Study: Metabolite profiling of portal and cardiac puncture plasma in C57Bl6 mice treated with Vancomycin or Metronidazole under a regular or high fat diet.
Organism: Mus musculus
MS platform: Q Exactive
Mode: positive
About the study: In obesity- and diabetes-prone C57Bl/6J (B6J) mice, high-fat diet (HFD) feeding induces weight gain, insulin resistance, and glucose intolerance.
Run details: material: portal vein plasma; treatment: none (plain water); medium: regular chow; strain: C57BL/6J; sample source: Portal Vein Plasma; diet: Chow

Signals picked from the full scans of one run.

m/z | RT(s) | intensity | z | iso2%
626.153 | 360 | 2.0e5 | - | -
83.060 | 360 | 5.5e5 | - | -
530.037 | 360 | 2.3e5 | - | -
282.046 | 361 | 2.4e5 | - | -
630.164 | 361 | 3.9e5 | 1 | -
81.016 | 361 | 1.2e6 | - | -
113.053 | 361 | 2.8e5 | - | -
510.355 | 361 | 2.4e5 | 3 | -
182.189 | 362 | 1.9e5 | - | -
465.810 | 362 | 1.0e6 | 1 | -
355.120 | 362 | 2.0e5 | - | -
563.724 | 362 | 2.7e5 | 3 | -
353.220 | 362 | 1.4e6 | 1 | -
467.808 | 362 | 1.1e6 | - | -
103.053 | 362 | 5.0e5 | - | -
469.807 | 362 | 4.1e5 | - | -
584.287 | 362 | 3.5e5 | - | -
103.051 | 362 | 2.6e5 | - | -
195.148 | 362 | 2.0e5 | - | -
186.220 | 363 | 3.9e5 | - | -
463.812 | 363 | 4.3e5 | - | -
167.014 | 363 | 3.4e5 | - | -
231.115 | 363 | 9.4e5 | - | -
193.099 | 363 | 4.5e5 | - | -
178.077 | 363 | 2.3e5 | - | -
96.769 | 363 | 1.1e6 | - | -
391.071 | 363 | 8.8e5 | - | -
425.037 | 363 | 7.4e5 | - | -
103.053 | 363 | 5.9e5 | - | -
202.215 | 363 | 5.3e5 | - | -
389.067 | 363 | 3.0e5 | - | -
139.020 | 364 | 9.5e5 | - | -
261.129 | 364 | 2.1e5 | - | -
726.267 | 364 | 2.1e5 | - | -
306.240 | 364 | 1.9e5 | - | -
598.082 | 364 | 1.9e5 | - | -
510.355 | 364 | 2.4e5 | - | -
544.712 | 364 | 2.1e5 | - | -
198.184 | 365 | 5.5e5 | - | -
579.211 | 365 | 3.6e5 | - | -
